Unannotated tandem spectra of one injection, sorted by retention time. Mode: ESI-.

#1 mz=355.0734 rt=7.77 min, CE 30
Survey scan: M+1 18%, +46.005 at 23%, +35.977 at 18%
m/z (Th) = 311.086; 158.079; 157.077
Relative intensity = 7; 5; 100

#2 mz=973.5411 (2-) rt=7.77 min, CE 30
m/z (Th) = 884.023; 883.499; 868.499; 862.506; 862.005; 861.502; 853.499; 853.002; 852.484; 847.498; 846.986; 846.493; 841.494; 840.985; 840.476; 831.489; 826.486; 825.984; 825.473; 796.455; 740.413; 662.372
Relative intensity = 10; 10; 7; 49; 100; 88; 12; 16; 20; 26; 64; 65; 9; 18; 12; 7; 9; 22; 11; 7; 9; 8

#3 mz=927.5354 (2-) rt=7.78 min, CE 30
m/z (Th) = 862.507; 862.003; 861.499; 853.492; 852.976; 852.482; 847.498; 846.984; 846.492; 840.984; 840.473; 837.986; 826.484; 825.988; 825.471; 793.969; 793.474; 760.452; 740.409; 677.365; 662.873; 662.368
Relative intensity = 24; 71; 78; 11; 20; 16; 31; 83; 100; 30; 24; 15; 13; 30; 43; 13; 15; 9; 9; 10; 11; 16

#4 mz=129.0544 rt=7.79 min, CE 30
m/z (Th) = 105.100; 85.065; 72.128; 54.536
Relative intensity = 77; 63; 100; 62

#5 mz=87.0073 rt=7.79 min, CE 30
m/z (Th) = 87.007; 61.156; 59.611; 57.408; 51.695
Relative intensity = 100; 31; 37; 33; 37

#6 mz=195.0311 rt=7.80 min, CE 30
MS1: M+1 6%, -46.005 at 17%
m/z (Th) = 193.015; 190.999; 175.000; 154.992; 151.039; 130.991; 119.014; 116.998; 107.050; 90.102; 89.004; 61.009
Relative intensity = 6; 10; 12; 14; 10; 100; 5; 10; 7; 5; 15; 6

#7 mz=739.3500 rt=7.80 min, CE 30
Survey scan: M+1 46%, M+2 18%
m/z (Th) = 498.332; 406.255; 405.248; 370.965; 274.155; 243.250; 235.993; 130.086
Relative intensity = 8; 9; 100; 8; 12; 8; 11; 47

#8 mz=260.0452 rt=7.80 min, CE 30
m/z (Th) = 260.045; 243.031; 242.035; 218.031; 217.036; 216.039; 174.997; 154.992; 131.012; 130.016; 129.020; 128.023
Relative intensity = 8; 12; 6; 10; 27; 8; 7; 5; 27; 100; 60; 6

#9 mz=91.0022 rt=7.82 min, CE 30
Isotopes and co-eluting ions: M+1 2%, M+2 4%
m/z (Th) = 75.132; 72.511
Relative intensity = 96; 100

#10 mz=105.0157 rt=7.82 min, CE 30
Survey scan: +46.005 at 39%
m/z (Th) = 90.379; 86.673; 72.066; 65.585; 65.028; 63.182; 58.633
Relative intensity = 88; 80; 100; 89; 75; 87; 74

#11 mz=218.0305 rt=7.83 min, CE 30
m/z (Th) = 218.031; 201.016; 200.019; 198.982; 173.025; 172.027; 170.986; 170.151; 159.065; 155.012; 145.028; 135.004; 132.989; 131.012; 130.017; 112.984; 87.005; 86.008; 71.103; 68.994
Relative intensity = 100; 1; 2; 1; 2; 1; 1; 1; 1; 1; 1; 1; 1; 1; 1; 1; 6; 2; 1; 1

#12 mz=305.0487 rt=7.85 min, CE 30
m/z (Th) = 288.034; 287.039; 286.041; 262.039; 261.044; 259.039; 244.026; 243.031; 220.983; 201.013; 181.008; 180.792; 175.019; 174.870; 174.024; 173.027; 163.840; 145.992; 131.012; 130.017; 129.020; 85.020
Relative intensity = 35; 53; 9; 14; 10; 5; 9; 6; 11; 6; 6; 5; 54; 5; 100; 33; 5; 6; 13; 13; 6; 5

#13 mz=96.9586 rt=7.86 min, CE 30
m/z (Th) = 96.958; 79.956; 78.957
Relative intensity = 100; 5; 59

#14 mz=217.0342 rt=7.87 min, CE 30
m/z (Th) = 217.033; 200.019; 199.022; 176.995; 152.996; 136.068; 127.966; 87.005; 86.008; 75.007
Relative intensity = 100; 4; 2; 1; 2; 1; 1; 5; 7; 2

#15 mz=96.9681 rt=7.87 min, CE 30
m/z (Th) = 79.956; 78.957
Relative intensity = 8; 100

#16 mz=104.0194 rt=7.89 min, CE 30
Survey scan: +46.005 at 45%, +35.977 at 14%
m/z (Th) = 90.117; 74.259; 69.990; 69.734; 56.031
Relative intensity = 22; 19; 21; 100; 18

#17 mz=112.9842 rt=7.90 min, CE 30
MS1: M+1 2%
m/z (Th) = 112.984; 70.431; 68.994
Relative intensity = 6; 6; 100

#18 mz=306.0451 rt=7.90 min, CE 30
m/z (Th) = 289.033; 288.034; 287.039; 263.035; 262.039; 244.029; 218.031; 210.089; 175.019; 174.024; 173.027; 154.992; 143.045; 131.012; 130.015
Relative intensity = 17; 64; 26; 11; 16; 10; 7; 4; 100; 81; 14; 5; 4; 23; 10

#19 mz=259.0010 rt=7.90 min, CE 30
m/z (Th) = 242.035; 217.033; 216.038; 195.004; 174.997; 154.992; 131.012; 130.015; 129.020; 128.023; 110.857; 57.033; 52.977
Relative intensity = 14; 20; 27; 26; 83; 49; 10; 70; 100; 21; 5; 7; 5

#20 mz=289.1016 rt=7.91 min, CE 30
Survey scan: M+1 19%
m/z (Th) = 185.002; 164.996; 130.015
Relative intensity = 100; 94; 84

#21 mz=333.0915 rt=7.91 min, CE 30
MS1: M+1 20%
m/z (Th) = 315.027; 314.032; 289.029; 219.088; 153.125; 145.048; 115.117; 83.048
Relative intensity = 100; 77; 43; 84; 27; 42; 28; 39

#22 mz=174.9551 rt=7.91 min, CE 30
m/z (Th) = 174.956; 160.976; 154.991; 146.959; 118.965; 101.004
Relative intensity = 12; 5; 6; 100; 9; 2

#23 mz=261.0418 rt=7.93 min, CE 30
m/z (Th) = 261.039; 244.025; 243.031; 219.027; 218.031; 217.033; 216.039; 131.012; 130.017; 129.020
Relative intensity = 10; 9; 10; 5; 27; 16; 2; 62; 100; 26

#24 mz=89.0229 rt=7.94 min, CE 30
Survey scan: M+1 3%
m/z (Th) = 89.023; 72.589; 68.742; 61.237; 52.898
Relative intensity = 100; 3; 3; 3; 2

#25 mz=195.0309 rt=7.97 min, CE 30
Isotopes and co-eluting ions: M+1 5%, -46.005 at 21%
m/z (Th) = 193.015; 175.000; 164.984; 160.840; 154.993; 148.982; 147.926; 130.991; 116.998; 114.094; 107.049; 102.902; 89.003; 67.879; 61.009
Relative intensity = 9; 17; 6; 32; 15; 8; 7; 100; 9; 6; 8; 6; 25; 6; 9

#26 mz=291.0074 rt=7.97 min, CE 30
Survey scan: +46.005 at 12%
m/z (Th) = 281.785; 244.029; 230.988; 227.011; 218.031; 210.982; 207.004; 186.997; 166.992; 145.028; 131.012; 130.017; 129.020; 78.957; 76.934
Relative intensity = 7; 11; 9; 8; 11; 8; 38; 100; 13; 9; 30; 40; 8; 11; 7

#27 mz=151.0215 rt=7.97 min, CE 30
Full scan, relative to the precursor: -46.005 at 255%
m/z (Th) = 130.992; 106.955; 105.016; 104.020; 87.943; 77.971
Relative intensity = 20; 8; 100; 18; 7; 8

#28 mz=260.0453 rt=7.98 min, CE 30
m/z (Th) = 260.046; 243.031; 242.035; 218.030; 217.033; 216.039; 174.997; 154.992; 131.012; 130.015; 129.020; 128.023
Relative intensity = 8; 13; 9; 10; 25; 8; 7; 5; 31; 100; 59; 5

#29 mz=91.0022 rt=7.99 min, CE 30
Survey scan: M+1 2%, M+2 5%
m/z (Th) = 72.513; 58.428; 54.939
Relative intensity = 100; 88; 86

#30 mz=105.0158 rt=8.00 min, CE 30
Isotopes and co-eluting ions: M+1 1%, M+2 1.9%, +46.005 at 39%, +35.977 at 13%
m/z (Th) = 100.163; 80.842; 72.065
Relative intensity = 91; 87; 100

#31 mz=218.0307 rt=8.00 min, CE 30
m/z (Th) = 218.031; 201.016; 200.020; 199.193; 198.982; 173.025; 170.986; 131.012; 130.017; 112.984; 99.055; 87.005; 86.008; 71.103; 55.940
Relative intensity = 100; 1; 2; 1; 2; 2; 1; 1; 1; 2; 1; 7; 3; 1; 1

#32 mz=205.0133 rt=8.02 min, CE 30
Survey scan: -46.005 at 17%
m/z (Th) = 175.019; 174.024; 164.996; 161.022; 159.008; 158.011; 131.012; 130.015
Relative intensity = 5; 2; 5; 2; 100; 39; 24; 14

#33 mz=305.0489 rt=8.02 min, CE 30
m/z (Th) = 288.034; 287.039; 286.041; 262.039; 261.044; 244.026; 243.031; 220.986; 190.949; 175.019; 174.024; 173.027; 154.992; 131.012; 130.017
Relative intensity = 39; 52; 11; 9; 9; 5; 6; 7; 4; 44; 100; 33; 6; 13; 9

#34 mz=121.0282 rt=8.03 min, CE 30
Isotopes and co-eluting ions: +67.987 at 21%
m/z (Th) = 121.028; 105.641; 103.817; 73.023; 70.468; 65.191
Relative intensity = 100; 5; 5; 5; 5; 6

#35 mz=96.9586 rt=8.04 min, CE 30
m/z (Th) = 96.958; 79.956; 78.957; 71.075
Relative intensity = 100; 4; 60; 2

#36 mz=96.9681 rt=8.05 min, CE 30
m/z (Th) = 79.956; 78.957
Relative intensity = 10; 100

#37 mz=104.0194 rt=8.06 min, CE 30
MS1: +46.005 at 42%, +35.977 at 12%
m/z (Th) = 73.350; 71.266; 55.258; 53.115
Relative intensity = 55; 100; 50; 49

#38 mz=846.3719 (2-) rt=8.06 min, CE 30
m/z (Th) = 1017.498; 1016.482; 999.482; 998.466; 981.451; 980.460; 844.441; 828.857; 828.360; 659.248; 658.251; 641.225; 617.319; 616.331; 598.249; 580.235; 477.178; 380.160; 277.084; 209.094; 198.088; 180.065
Relative intensity = 10; 21; 30; 73; 9; 14; 18; 8; 8; 27; 100; 8; 10; 62; 7; 10; 32; 49; 14; 23; 25; 8

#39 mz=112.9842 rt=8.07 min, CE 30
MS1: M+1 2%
m/z (Th) = 112.985; 97.724; 69.735; 68.994
Relative intensity = 4; 2; 6; 100

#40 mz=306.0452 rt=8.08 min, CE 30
m/z (Th) = 289.032; 288.034; 287.038; 263.035; 262.039; 261.040; 245.023; 244.026; 218.031; 175.019; 174.024; 173.027; 143.045; 131.013; 130.015; 93.132; 69.965
Relative intensity = 28; 56; 22; 9; 14; 8; 6; 13; 8; 100; 89; 13; 6; 24; 18; 5; 4

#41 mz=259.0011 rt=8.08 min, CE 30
m/z (Th) = 242.035; 241.038; 217.033; 216.039; 198.982; 195.005; 174.997; 154.992; 146.937; 131.012; 130.015; 129.020; 128.023; 87.007; 61.024; 56.934; 51.925
Relative intensity = 14; 5; 15; 25; 6; 28; 81; 49; 7; 10; 81; 100; 21; 5; 4; 4; 4

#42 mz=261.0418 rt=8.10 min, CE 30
m/z (Th) = 261.043; 244.029; 243.031; 219.026; 218.031; 217.033; 216.039; 131.012; 130.017; 129.020
Relative intensity = 9; 10; 10; 3; 26; 16; 2; 62; 100; 26

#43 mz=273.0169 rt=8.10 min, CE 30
m/z (Th) = 239.843; 213.076; 208.985; 192.992; 189.014; 169.007; 136.023; 130.015; 129.020; 92.995; 87.007; 59.012
Relative intensity = 17; 38; 15; 22; 40; 100; 12; 20; 22; 14; 22; 16

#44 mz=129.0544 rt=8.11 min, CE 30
m/z (Th) = 87.644; 77.244; 54.791
Relative intensity = 84; 100; 93

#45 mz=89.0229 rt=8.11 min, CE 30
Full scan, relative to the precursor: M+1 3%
m/z (Th) = 89.023; 87.007; 61.064; 59.012
Relative intensity = 100; 4; 2; 4

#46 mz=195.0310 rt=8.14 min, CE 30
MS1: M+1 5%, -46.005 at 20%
m/z (Th) = 175.000; 160.840; 154.992; 130.991; 116.999; 89.003; 79.039; 64.027
Relative intensity = 21; 19; 19; 100; 13; 21; 6; 7

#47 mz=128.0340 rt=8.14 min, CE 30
m/z (Th) = 128.034; 102.816; 101.083; 99.553; 95.673; 93.320; 82.022; 81.555; 74.235; 73.153; 57.619; 56.264
Relative intensity = 100; 70; 65; 69; 59; 65; 60; 60; 65; 59; 61; 64

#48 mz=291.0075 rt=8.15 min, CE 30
m/z (Th) = 262.039; 227.011; 218.031; 217.033; 210.982; 207.005; 186.997; 166.992; 145.028; 143.059; 131.012; 130.015; 129.018
Relative intensity = 9; 9; 6; 8; 8; 34; 100; 22; 11; 5; 17; 33; 7

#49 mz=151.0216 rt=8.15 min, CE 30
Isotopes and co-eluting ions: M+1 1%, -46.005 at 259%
m/z (Th) = 139.929; 131.012; 105.016; 104.020
Relative intensity = 10; 31; 100; 12

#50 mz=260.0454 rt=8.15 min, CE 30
m/z (Th) = 260.046; 243.031; 242.034; 218.031; 217.033; 216.038; 195.004; 174.998; 154.992; 131.012; 130.017; 129.020; 128.023
Relative intensity = 7; 12; 7; 10; 24; 10; 2; 7; 4; 27; 100; 56; 6

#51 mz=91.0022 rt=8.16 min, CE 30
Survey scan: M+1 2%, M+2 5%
m/z (Th) = 72.515; 70.604; 70.124; 67.512; 61.785; 59.974; 51.423
Relative intensity = 100; 71; 95; 81; 76; 80; 75

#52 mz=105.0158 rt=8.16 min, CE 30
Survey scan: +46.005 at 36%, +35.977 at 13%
m/z (Th) = 95.884; 72.066; 64.092
Relative intensity = 69; 100; 75

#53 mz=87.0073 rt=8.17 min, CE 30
m/z (Th) = 87.007; 65.246
Relative intensity = 100; 38

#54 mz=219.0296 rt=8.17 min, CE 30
m/z (Th) = 219.027; 201.016; 198.982; 174.022; 173.025; 170.986; 155.010; 135.006; 132.989; 131.011; 130.015; 112.984; 89.003; 87.005; 86.008; 72.913; 68.994; 61.073; 52.945
Relative intensity = 100; 4; 2; 4; 3; 1; 1; 1; 1; 1; 1; 1; 1; 7; 1; 1; 1; 1; 1

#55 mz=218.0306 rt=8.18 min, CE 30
m/z (Th) = 218.031; 201.016; 200.019; 198.980; 173.025; 172.027; 170.986; 155.012; 140.092; 131.012; 130.017; 87.005; 86.008; 83.049; 80.963
Relative intensity = 100; 2; 2; 1; 2; 1; 1; 1; 1; 1; 1; 6; 4; 1; 2

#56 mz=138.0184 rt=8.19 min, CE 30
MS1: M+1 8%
m/z (Th) = 138.019; 108.021; 97.723; 69.691; 65.537; 60.242; 57.684
Relative intensity = 100; 38; 10; 49; 6; 8; 7

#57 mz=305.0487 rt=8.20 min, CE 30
m/z (Th) = 288.034; 287.039; 286.041; 262.039; 261.044; 244.026; 243.031; 220.983; 218.031; 201.016; 181.008; 175.019; 174.024; 173.027; 154.992; 131.012; 130.015; 72.944
Relative intensity = 40; 56; 13; 16; 16; 9; 10; 10; 5; 5; 9; 51; 100; 38; 11; 13; 14; 4

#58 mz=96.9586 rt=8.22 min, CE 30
m/z (Th) = 96.958; 79.956; 78.957; 69.867
Relative intensity = 100; 4; 60; 5

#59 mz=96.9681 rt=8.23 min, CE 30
m/z (Th) = 79.956; 78.957
Relative intensity = 7; 100

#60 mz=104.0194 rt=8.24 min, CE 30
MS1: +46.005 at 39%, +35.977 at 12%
m/z (Th) = 81.268; 62.985; 58.974; 52.301
Relative intensity = 92; 100; 91; 91

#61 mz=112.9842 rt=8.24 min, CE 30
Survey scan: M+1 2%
m/z (Th) = 112.984; 71.863; 68.994
Relative intensity = 6; 2; 100

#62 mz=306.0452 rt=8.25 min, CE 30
m/z (Th) = 289.032; 288.034; 287.038; 263.035; 262.039; 260.928; 245.027; 244.026; 218.031; 175.019; 174.022; 173.027; 154.992; 131.013; 130.017
Relative intensity = 21; 61; 17; 7; 15; 4; 5; 7; 6; 100; 81; 11; 4; 21; 12

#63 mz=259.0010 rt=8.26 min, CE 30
m/z (Th) = 242.035; 238.996; 217.036; 216.038; 215.042; 202.017; 195.004; 174.997; 154.991; 146.937; 131.012; 130.016; 129.020; 128.023; 87.007; 82.887; 72.946; 59.012
Relative intensity = 14; 4; 12; 27; 6; 4; 13; 73; 36; 6; 4; 56; 100; 14; 7; 4; 4; 4

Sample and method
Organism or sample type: Homo sapiens
Mass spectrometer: Agilent 6545 QTOF
Preparation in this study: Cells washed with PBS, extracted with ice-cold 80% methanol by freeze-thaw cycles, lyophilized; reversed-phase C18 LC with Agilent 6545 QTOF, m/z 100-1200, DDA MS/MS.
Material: breast cancer cells
Strain: MDA-MB-231
Genotype: KDM2B knockdown (shKDM2B)
Extract: 80% methanol
This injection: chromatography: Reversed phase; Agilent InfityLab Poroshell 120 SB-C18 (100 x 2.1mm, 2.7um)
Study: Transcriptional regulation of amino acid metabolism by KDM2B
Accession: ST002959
